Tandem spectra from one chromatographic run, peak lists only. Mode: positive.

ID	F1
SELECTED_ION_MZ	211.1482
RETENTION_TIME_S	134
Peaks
197.070: 100; 168.071: 53; 196.062: 21; 153.067: 17; 154.075: 16;
183.096: 13; 98.067: 12; 138.130: 12; 114.089: 11; 128.075: 9

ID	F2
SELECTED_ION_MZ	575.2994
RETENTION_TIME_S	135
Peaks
428.212: 100; 217.135: 51; 245.129: 44; 331.162: 41; 226.119: 28;
120.083: 27; 575.308: 17; 314.137: 14; 429.222: 14; 447.256: 12

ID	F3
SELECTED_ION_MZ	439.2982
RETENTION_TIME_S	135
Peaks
183.149: 100; 211.144: 74; 326.214: 65; 229.156: 50; 213.127: 17;
212.136: 11; 327.216: 11; 86.100: 9; 172.073: 8; 70.064: 7

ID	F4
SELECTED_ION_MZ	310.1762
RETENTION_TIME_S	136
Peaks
244.165: 100; 217.137: 49; 147.113: 36; 300.174: 30; 130.089: 26;
70.066: 24; 129.102: 21; 84.082: 21; 226.150: 20; 120.083: 17

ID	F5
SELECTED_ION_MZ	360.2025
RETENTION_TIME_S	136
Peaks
229.154: 100; 104.053: 12; 230.158: 10; 183.147: 7; 201.107: 6;
181.094: 6; 70.069: 4

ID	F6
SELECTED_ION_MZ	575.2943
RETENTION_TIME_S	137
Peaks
428.214: 100; 217.128: 60; 331.161: 54; 245.127: 37; 226.117: 28;
120.083: 19; 332.162: 14; 244.130: 13; 216.099: 13; 234.123: 11

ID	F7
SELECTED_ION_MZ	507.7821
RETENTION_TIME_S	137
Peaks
217.121: 100; 314.169: 62; 266.123: 62; 345.167: 47; 363.171: 38;
181.097: 30; 246.107: 27; 276.114: 27; 298.111: 24; 208.112: 23

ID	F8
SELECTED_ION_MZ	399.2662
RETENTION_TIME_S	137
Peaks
229.155: 100; 143.120: 23; 183.142: 14; 141.075: 11; 84.083: 11;
169.134: 10; 184.151: 9; 231.119: 9; 247.154: 8; 164.115: 8

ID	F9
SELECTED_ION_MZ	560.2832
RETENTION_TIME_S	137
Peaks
245.114: 100; 169.097: 22; 141.102: 18; 298.149: 10; 316.168: 10;
246.119: 8; 263.133: 8; 217.123: 7; 247.120: 6; 392.177: 6

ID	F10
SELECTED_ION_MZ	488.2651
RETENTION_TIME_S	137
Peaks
244.128: 100; 341.180: 78; 245.123: 60; 217.136: 29; 126.058: 21;
147.079: 18; 120.078: 14; 211.136: 14; 148.082: 12; 308.053: 11

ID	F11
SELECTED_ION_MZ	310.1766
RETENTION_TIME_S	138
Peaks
244.167: 100; 217.133: 43; 104.055: 40; 147.113: 25; 120.081: 24;
130.085: 20; 300.175: 19; 226.154: 19; 70.067: 15; 129.101: 11

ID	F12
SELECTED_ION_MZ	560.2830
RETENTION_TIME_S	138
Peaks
245.116: 100; 169.098: 25; 141.103: 13; 316.164: 10; 392.182: 8;
217.131: 7; 246.120: 7; 120.084: 6; 298.158: 5

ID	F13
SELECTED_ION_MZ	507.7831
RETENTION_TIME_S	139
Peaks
314.169: 100; 217.119: 66; 266.131: 30; 346.152: 29; 363.175: 28;
264.130: 24; 474.202: 24; 237.104: 22; 345.158: 22; 318.159: 21

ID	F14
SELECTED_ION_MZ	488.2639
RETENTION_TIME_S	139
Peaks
341.180: 100; 217.134: 92; 244.130: 82; 245.123: 67; 147.077: 56;
120.084: 26; 218.139: 21; 70.063: 21; 227.104: 17; 233.131: 15

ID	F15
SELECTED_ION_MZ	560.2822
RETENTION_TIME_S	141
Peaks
245.115: 100; 169.098: 23; 141.103: 15; 246.117: 11; 120.083: 11;
392.182: 8; 316.167: 6; 360.189: 4

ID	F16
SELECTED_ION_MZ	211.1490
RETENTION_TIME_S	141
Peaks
197.072: 100; 168.069: 52; 154.074: 26; 179.060: 20; 196.068: 20;
183.091: 19; 114.092: 17; 198.071: 17; 138.132: 16; 183.155: 13

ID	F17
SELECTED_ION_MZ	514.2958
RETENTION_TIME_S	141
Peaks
229.154: 100; 187.071: 25; 245.125: 17; 159.075: 15; 285.127: 15;
155.076: 14; 286.138: 14; 514.299: 13; 230.159: 13; 284.130: 13

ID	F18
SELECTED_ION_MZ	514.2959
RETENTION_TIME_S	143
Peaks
229.156: 100; 187.071: 15; 230.158: 11; 284.125: 6; 159.077: 4;
183.148: 4; 217.132: 4; 256.137: 4

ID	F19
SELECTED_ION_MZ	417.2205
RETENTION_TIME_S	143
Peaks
155.082: 100; 127.086: 55; 274.148: 15; 104.054: 11; 156.087: 10;
70.065: 9; 386.165: 9; 322.140: 9; 366.146: 8; 195.081: 8

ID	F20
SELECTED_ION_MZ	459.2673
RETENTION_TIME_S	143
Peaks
229.153: 100; 263.140: 65; 360.192: 59; 205.101: 42; 169.138: 23;
197.128: 22; 157.090: 16; 361.191: 14; 348.196: 14; 195.113: 13

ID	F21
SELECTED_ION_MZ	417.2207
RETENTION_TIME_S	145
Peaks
155.082: 100; 127.088: 60; 156.088: 15; 70.066: 14; 120.082: 12;
263.134: 9; 244.162: 8; 116.072: 6; 217.134: 6; 229.157: 6

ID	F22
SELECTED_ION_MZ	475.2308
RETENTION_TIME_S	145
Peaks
229.155: 100; 171.076: 21; 219.077: 12; 230.160: 10; 104.053: 8;
217.141: 6; 70.065: 6; 159.052: 5; 220.087: 5; 126.053: 4

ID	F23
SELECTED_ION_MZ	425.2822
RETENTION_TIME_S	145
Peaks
211.144: 100; 169.132: 67; 183.151: 57; 197.130: 54; 215.138: 37;
198.134: 19; 116.070: 15; 212.142: 13; 310.220: 9; 213.132: 9

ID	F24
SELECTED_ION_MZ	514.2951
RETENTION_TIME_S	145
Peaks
229.157: 100; 284.126: 19; 171.080: 18; 70.065: 18; 421.157: 16;
127.096: 15; 415.205: 15; 217.132: 15; 289.177: 10; 137.034: 10

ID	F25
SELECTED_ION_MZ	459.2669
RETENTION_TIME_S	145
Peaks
263.138: 100; 360.192: 28; 229.156: 24; 169.132: 21; 197.130: 14;
361.186: 12; 98.061: 12; 70.064: 9; 264.144: 8; 157.107: 7

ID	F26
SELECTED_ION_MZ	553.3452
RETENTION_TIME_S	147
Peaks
229.156: 100; 212.103: 37; 325.188: 27; 211.143: 17; 309.147: 17;
440.251: 16; 183.150: 14; 195.075: 10; 267.136: 9; 343.197: 9

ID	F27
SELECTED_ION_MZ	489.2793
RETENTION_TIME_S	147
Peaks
233.128: 100; 261.122: 61; 211.145: 55; 183.151: 41; 279.135: 35;
263.140: 34; 136.077: 23; 116.074: 14; 262.136: 13; 234.136: 12

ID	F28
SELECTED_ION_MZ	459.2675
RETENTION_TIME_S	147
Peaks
263.141: 100; 360.193: 75; 169.134: 37; 197.129: 18; 264.142: 18;
361.197: 16; 70.066: 15; 229.155: 10; 195.106: 9; 167.116: 6

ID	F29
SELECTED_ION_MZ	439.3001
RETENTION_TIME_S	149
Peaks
229.155: 100; 183.149: 71; 326.209: 69; 211.145: 48; 327.208: 12;
86.098: 11; 230.159: 10; 70.067: 9; 167.121: 5; 116.071: 5

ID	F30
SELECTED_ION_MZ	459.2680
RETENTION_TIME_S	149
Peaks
263.141: 100; 360.193: 85; 169.136: 33; 264.145: 26; 197.127: 18;
361.193: 16; 70.066: 7; 126.057: 7; 170.139: 6; 348.188: 5

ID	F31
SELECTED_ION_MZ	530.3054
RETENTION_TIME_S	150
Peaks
229.156: 100; 155.082: 47; 230.157: 20; 156.081: 20; 383.234: 16;
245.129: 12; 302.157: 11; 217.132: 11; 120.084: 11; 183.143: 10

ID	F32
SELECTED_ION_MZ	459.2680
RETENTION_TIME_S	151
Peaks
360.191: 100; 263.140: 86; 169.135: 51; 264.143: 23; 197.127: 20;
70.065: 17; 361.194: 14; 126.056: 11; 348.191: 10; 120.083: 9

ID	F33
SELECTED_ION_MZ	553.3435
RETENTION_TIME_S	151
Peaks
229.154: 100; 212.102: 29; 211.145: 18; 326.209: 16; 309.149: 14;
244.129: 13; 230.157: 10; 183.144: 10; 325.188: 10; 195.078: 10

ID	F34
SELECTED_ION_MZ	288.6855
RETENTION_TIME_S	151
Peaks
110.072: 100; 178.136: 73; 223.159: 63; 251.155: 29; 252.150: 17;
116.074: 16; 206.142: 16; 70.063: 14; 111.080: 13; 144.100: 11

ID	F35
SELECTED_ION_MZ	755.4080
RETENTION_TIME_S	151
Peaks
229.155: 100; 440.252: 67; 212.103: 57; 441.249: 18; 184.108: 17;
230.161: 12; 167.081: 10; 316.149: 8; 213.107: 7; 423.227: 7

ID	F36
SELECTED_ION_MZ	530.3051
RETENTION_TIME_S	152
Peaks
229.156: 100; 155.084: 39; 127.086: 14; 284.142: 8; 211.153: 8;
217.131: 7; 383.224: 7; 399.192: 7; 230.157: 7; 286.177: 6

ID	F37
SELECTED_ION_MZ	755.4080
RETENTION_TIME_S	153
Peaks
229.155: 100; 440.251: 87; 212.103: 75; 441.255: 24; 230.158: 17;
184.108: 12; 316.154: 12; 213.108: 11; 527.242: 9; 326.177: 8

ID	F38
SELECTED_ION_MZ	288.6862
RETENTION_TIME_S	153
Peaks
110.072: 100; 223.158: 47; 178.139: 39; 251.150: 34; 111.073: 18;
116.074: 11; 254.148: 8; 166.098: 7; 138.080: 6; 200.122: 6

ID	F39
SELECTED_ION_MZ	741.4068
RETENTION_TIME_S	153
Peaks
230.114: 100; 512.280: 68; 337.223: 41; 365.217: 34; 155.084: 34;
252.138: 23; 212.108: 23; 484.288: 23; 183.145: 20; 217.129: 19

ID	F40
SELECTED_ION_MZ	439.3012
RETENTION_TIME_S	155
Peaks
183.150: 100; 211.145: 91; 229.154: 27; 326.207: 16; 116.071: 12;
212.148: 10; 184.152: 9; 70.066: 7; 86.097: 6; 324.230: 5

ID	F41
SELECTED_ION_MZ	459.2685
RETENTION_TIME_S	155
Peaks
263.141: 100; 360.191: 87; 169.134: 30; 361.193: 12; 70.064: 10;
364.222: 10; 126.056: 9; 348.189: 9; 197.131: 8; 264.140: 7

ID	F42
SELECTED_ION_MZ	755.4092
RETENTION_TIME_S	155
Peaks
229.155: 100; 212.103: 70; 440.252: 57; 343.194: 17; 528.238: 16;
288.146: 13; 309.142: 12; 441.251: 12; 230.150: 12; 184.103: 11

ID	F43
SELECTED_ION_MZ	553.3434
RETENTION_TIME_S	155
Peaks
229.155: 100; 326.208: 91; 200.135: 27; 201.126: 23; 344.176: 20;
325.186: 20; 211.148: 17; 284.163: 15; 212.103: 12; 327.211: 11

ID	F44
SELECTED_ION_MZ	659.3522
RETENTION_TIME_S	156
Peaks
344.182: 100; 141.103: 31; 227.100: 27; 199.107: 26; 657.318: 22;
345.174: 18; 298.163: 16; 247.125: 14; 217.125: 14; 245.123: 13

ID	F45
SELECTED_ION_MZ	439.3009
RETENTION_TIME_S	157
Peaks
183.150: 100; 211.146: 93; 229.155: 39; 116.072: 14; 326.208: 13;
70.067: 9; 212.148: 9; 86.097: 8; 184.154: 7; 327.205: 6

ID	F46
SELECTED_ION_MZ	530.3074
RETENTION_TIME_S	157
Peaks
229.156: 100; 155.081: 44; 286.175: 20; 127.089: 19; 383.230: 18;
217.134: 13; 230.158: 11; 384.237: 8; 245.128: 8; 120.083: 7

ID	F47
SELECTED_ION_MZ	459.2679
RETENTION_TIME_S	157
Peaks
263.139: 100; 360.190: 81; 169.135: 34; 264.139: 20; 364.217: 18;
197.126: 11; 126.062: 11; 361.192: 7; 98.061: 7; 70.067: 6

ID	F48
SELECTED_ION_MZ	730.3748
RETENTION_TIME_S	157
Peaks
244.166: 100; 730.364: 37; 217.134: 27; 488.279: 16; 226.159: 12;
340.133: 11; 245.167: 8; 459.201: 7; 489.302: 7; 218.134: 6

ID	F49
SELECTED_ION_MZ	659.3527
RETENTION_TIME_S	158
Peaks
344.182: 100; 141.100: 35; 227.104: 27; 169.098: 23; 245.125: 21;
199.109: 15; 345.182: 15; 316.174: 10; 491.252: 8; 288.180: 8

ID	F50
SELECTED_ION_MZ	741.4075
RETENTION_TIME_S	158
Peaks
230.115: 100; 512.287: 80; 484.291: 51; 155.082: 44; 337.220: 27;
365.215: 27; 217.134: 24; 513.291: 23; 252.139: 23; 245.129: 21

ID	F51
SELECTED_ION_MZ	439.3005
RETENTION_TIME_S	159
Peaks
211.145: 100; 183.150: 96; 229.155: 34; 326.207: 14; 116.073: 14;
212.148: 11; 70.068: 10; 86.098: 8; 184.153: 8; 324.224: 7

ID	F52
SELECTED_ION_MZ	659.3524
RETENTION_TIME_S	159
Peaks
344.183: 100; 227.103: 33; 169.096: 24; 199.110: 18; 229.119: 18;
345.186: 17; 141.103: 13; 245.123: 11; 491.253: 10; 316.166: 9

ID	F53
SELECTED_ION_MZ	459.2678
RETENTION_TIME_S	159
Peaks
263.140: 100; 360.190: 29; 169.132: 28; 197.129: 21; 361.192: 13;
98.063: 11; 364.219: 9; 170.143: 8; 111.093: 7; 145.080: 7

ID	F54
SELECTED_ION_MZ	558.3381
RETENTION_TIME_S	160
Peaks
360.193: 100; 263.140: 84; 264.147: 12; 361.196: 11; 171.149: 9;
229.155: 5; 199.145: 5; 245.117: 5; 362.199: 4

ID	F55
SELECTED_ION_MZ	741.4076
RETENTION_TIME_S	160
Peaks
230.116: 100; 512.290: 74; 484.295: 49; 741.398: 35; 183.150: 33;
337.223: 33; 365.219: 29; 302.152: 24; 513.290: 24; 217.132: 22

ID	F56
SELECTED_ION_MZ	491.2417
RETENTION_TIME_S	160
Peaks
217.135: 100; 376.171: 54; 229.105: 43; 245.131: 40; 263.135: 32;
201.103: 31; 70.066: 29; 116.071: 28; 218.136: 24; 121.084: 24

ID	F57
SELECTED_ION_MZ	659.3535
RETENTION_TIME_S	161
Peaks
344.182: 100; 227.104: 34; 169.097: 23; 199.109: 17; 345.185: 16;
141.102: 13; 229.117: 10; 491.254: 10; 245.123: 10; 120.083: 9

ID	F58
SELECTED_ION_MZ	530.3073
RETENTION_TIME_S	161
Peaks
229.155: 100; 155.082: 28; 127.087: 16; 230.159: 15; 286.174: 12;
217.129: 11; 120.082: 10; 383.226: 8; 302.153: 6; 70.066: 6

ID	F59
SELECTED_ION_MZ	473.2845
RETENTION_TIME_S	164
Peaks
229.156: 100; 217.136: 34; 183.147: 14; 230.163: 14; 120.082: 12;
215.142: 11; 246.063: 7; 70.067: 7; 86.100: 7; 212.136: 6

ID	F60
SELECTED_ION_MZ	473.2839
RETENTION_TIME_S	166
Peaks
229.156: 100; 217.138: 42; 183.151: 17; 120.077: 11; 230.165: 11;
226.152: 10; 218.138: 10; 361.205: 9; 376.226: 9; 258.136: 8

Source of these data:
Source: Pseudomonas aeruginosa
MS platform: microTOF LC
Study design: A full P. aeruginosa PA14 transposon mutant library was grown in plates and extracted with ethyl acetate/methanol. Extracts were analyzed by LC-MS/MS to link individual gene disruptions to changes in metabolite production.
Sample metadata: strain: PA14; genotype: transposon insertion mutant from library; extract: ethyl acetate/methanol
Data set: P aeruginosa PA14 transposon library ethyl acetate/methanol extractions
